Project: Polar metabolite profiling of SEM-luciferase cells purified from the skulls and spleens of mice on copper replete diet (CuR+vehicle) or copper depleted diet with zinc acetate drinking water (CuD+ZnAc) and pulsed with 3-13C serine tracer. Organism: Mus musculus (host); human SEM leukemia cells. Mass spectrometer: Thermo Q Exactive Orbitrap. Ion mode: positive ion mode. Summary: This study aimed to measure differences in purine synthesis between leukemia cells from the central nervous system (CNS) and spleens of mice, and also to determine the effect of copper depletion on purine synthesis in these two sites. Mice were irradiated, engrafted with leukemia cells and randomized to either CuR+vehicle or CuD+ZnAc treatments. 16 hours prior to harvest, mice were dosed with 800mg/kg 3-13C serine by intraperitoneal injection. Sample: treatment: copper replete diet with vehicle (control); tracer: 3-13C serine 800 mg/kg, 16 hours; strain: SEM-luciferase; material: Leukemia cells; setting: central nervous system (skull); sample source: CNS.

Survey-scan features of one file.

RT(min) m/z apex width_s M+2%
4.66 91.713 2.4e5 36 -
4.66 90.546 2.1e5 35 -
4.68 476.277 4.8e5 19 -
4.68 814.431 4.2e5 53 -
4.68 380.317 2.2e5 11 -
4.68 477.921 1.7e5 39 -
4.68 180.101 1.7e5 6 -
4.72 131.081 2.4e5 33 -
4.73 140.068 7.4e5 21 -
4.73 451.910 1.9e5 9 -
4.75 118.094 1.1e6 11 -
4.75 177.142 7.4e5 22 -
4.75 533.354 3.2e5 26 -
4.75 90.547 2.2e5 41 -
4.77 434.909 6.9e5 44 -
4.77 658.475 2.1e5 7 -
4.77 102.066 1.9e5 7 -
4.79 264.072 3.1e5 23 -
4.79 242.170 1.6e5 9 -
4.79 102.091 1.5e5 6 -
4.81 118.075 7.2e5 24 -
4.81 118.097 5.9e5 16 -
4.81 209.011 2.3e5 11 -
4.81 770.571 1.7e5 7 -
4.83 119.092 6.7e5 26 -
4.83 831.429 3.3e5 47 -
4.85 844.407 7.2e5 71 -
4.85 118.099 6.5e5 9 -
4.85 200.175 4.7e5 16 -
4.85 706.504 2.1e5 24 -
4.85 747.538 1.6e5 32 -
4.87 118.121 1.4e6 15 -
4.87 175.147 1.7e5 47 -
4.87 280.153 1.6e5 74 -
4.87 90.066 1.1e5 11 -
4.89 142.064 2.3e5 9 -
4.89 267.076 2.2e5 38 -
4.89 145.083 2.2e5 18 -
4.89 160.094 1.5e5 19 -
4.89 95.060 1.5e5 15 -
4.89 186.148 1.4e5 67 -
4.91 152.062 2.8e5 22 -
4.91 724.493 1.6e5 9 -
4.91 309.215 1.5e5 11 -
4.93 199.107 1.4e6 22 -
4.93 150.063 3.6e5 17 -
4.93 118.097 3.5e5 18 -
4.93 193.158 2.8e5 47 -
4.93 356.263 2.2e5 26 -
4.93 256.169 2.1e5 24 -
4.93 380.317 2.1e5 43 -
4.93 718.540 2.0e5 23 -
4.93 227.136 1.9e5 13 -
4.93 119.068 1.8e5 16 -
4.94 144.080 1.4e6 22 -
4.94 132.080 6.7e5 22 -
4.94 601.035 2.8e5 19 -
4.94 795.577 2.2e5 21 -
4.94 106.048 1.9e5 17 -
4.94 189.067 1.9e5 19 -
4.94 120.086 1.7e5 11 -
4.94 744.556 1.6e5 30 -
4.94 72.050 1.4e5 44 -
4.94 219.053 1.3e5 11 -
4.96 159.091 1.3e6 24 -
4.96 129.102 6.7e5 14 -
4.96 109.063 5.4e5 22 -
4.96 151.055 3.1e5 24 -
4.96 206.093 2.8e5 17 -
4.96 73.076 2.7e5 5 -
4.96 275.061 2.6e5 21 -
4.96 122.071 2.3e5 15 -
4.96 160.075 2.1e5 10 -
4.96 113.071 2.0e5 24 -
4.96 198.184 1.9e5 74 -
4.96 772.589 1.8e5 24 -
4.96 200.183 1.7e5 61 -
4.96 796.510 1.7e5 43 -
4.96 461.180 1.5e5 45 -
4.96 256.221 1.4e5 48 -
4.96 294.106 1.4e5 6 -
4.98 88.075 1.4e6 19 -
4.98 170.059 6.4e5 19 -
4.98 237.191 5.6e5 73 -
4.98 633.007 2.6e5 21 -
4.98 192.137 2.5e5 64 -
4.98 117.057 2.4e5 18 -
4.98 130.064 2.4e5 16 -
4.98 140.044 1.9e5 16 -
4.98 246.164 1.8e5 13 -
4.98 242.207 1.5e5 22 -
4.98 97.076 1.4e5 11 -
4.98 192.158 1.3e5 9 -
5.00 129.104 4.0e5 45 -
5.00 202.179 3.3e5 29 -
5.00 614.449 2.3e5 33 -
5.00 205.087 2.2e5 13 -
5.00 466.878 2.2e5 14 -
5.00 310.099 1.9e5 43 -
5.00 577.968 1.8e5 15 -
5.00 255.200 1.7e5 10 -
5.00 138.091 1.6e5 66 -
5.00 198.103 1.5e5 22 -
5.00 258.162 1.4e5 28 -
5.00 770.571 1.3e5 17 -
5.00 72.049 1.2e5 45 -
5.02 119.083 1.2e6 13 -
5.02 158.067 6.5e5 22 -
5.02 155.068 5.7e5 19 -
5.02 150.064 4.6e5 20 -
5.02 151.057 4.3e5 23 -
5.02 205.105 2.4e5 9 -
5.02 117.085 2.1e5 11 -
5.02 87.026 2.0e5 21 -
5.02 75.055 1.7e5 48 -
5.02 350.289 1.5e5 6 -
5.02 813.652 1.5e5 11 -
5.02 166.107 1.5e5 13 -
5.02 157.133 1.3e5 9 -
5.02 174.127 1.1e5 8 -
5.04 118.065 1.1e6 22 -
5.04 143.072 3.1e5 22 -
5.04 115.054 2.1e5 13 -
5.04 358.351 1.8e5 51 -
5.04 353.308 1.6e5 49 -
5.04 832.553 1.5e5 8 -
5.04 332.317 1.4e5 43 -
5.04 228.228 1.3e5 69 -
5.04 217.115 1.3e5 47 -
5.04 435.194 1.1e5 7 -
5.06 396.177 3.3e5 40 -
5.06 188.061 2.9e5 9 -
5.06 180.101 1.6e5 58 -
5.06 747.575 1.6e5 24 -
5.06 299.150 1.4e5 7 -
5.06 213.158 1.4e5 32 -
5.06 75.099 1.4e5 54 -
5.06 702.503 1.1e5 28 -
5.08 450.907 6.7e5 41 -
5.08 313.131 2.4e5 59 -
5.08 150.066 1.9e5 17 -
5.08 158.083 1.6e5 16 -
5.08 150.008 1.4e5 17 -
5.08 86.060 1.3e5 28 -
5.08 350.994 1.2e5 22 -
5.08 147.076 1.1e5 8 -
5.10 204.131 5.8e5 25 -
5.10 547.975 4.2e5 23 -
5.10 205.105 2.0e5 7 -
5.10 368.406 1.9e5 53 -
5.10 149.059 1.7e5 52 -
5.10 432.255 1.6e5 21 -
5.10 858.401 1.3e5 26 -
5.10 806.537 1.2e5 10 -
5.10 302.232 1.2e5 9 -
5.10 234.144 1.2e5 37 -
5.12 152.070 2.0e5 18 -
5.12 184.096 1.5e5 33 -
5.12 763.563 1.5e5 38 -
5.12 421.312 1.3e5 13 -
5.14 118.082 1.1e6 22 -
5.14 173.091 1.4e5 47 -
5.14 210.110 1.1e5 30 -
5.15 203.102 6.8e5 24 -
5.15 157.169 5.7e5 30 -
5.15 166.052 4.8e5 24 -
5.15 371.209 2.3e5 30 -
5.15 156.065 2.0e5 23 -
5.15 204.111 1.6e5 35 -
5.15 368.297 1.5e5 22 -
5.15 366.281 1.4e5 48 -
5.15 283.069 1.1e5 23 -
5.17 138.054 1.4e6 23 -
5.17 221.110 2.9e5 6 -
5.17 227.099 2.1e5 34 -
5.17 257.070 1.9e5 13 -
5.17 171.076 1.8e5 41 -
5.17 324.275 1.5e5 28 -
5.17 433.305 1.3e5 30 -
5.17 109.101 1.3e5 17 -
5.17 350.289 1.3e5 23 -
5.17 262.157 1.3e5 25 -
5.17 118.097 1.1e5 6 -
5.19 516.004 6.8e5 26 -
5.19 431.359 1.5e5 45 -
5.19 413.955 1.4e5 13 -
5.19 123.080 1.1e5 26 -
5.21 215.136 3.2e5 86 -
5.21 138.075 2.8e5 29 -
5.21 269.203 1.3e5 47 -
5.21 483.379 1.3e5 24 -
5.21 230.170 1.1e5 24 -
5.23 650.434 2.5e5 44 -
5.23 119.085 1.5e5 24 -
5.23 120.069 1.3e5 16 -
5.23 216.193 1.2e5 49 -
5.25 121.068 8.4e5 39 -
5.25 118.065 4.7e5 18 -
5.25 203.137 3.1e5 26 -
5.25 74.060 2.9e5 47 -
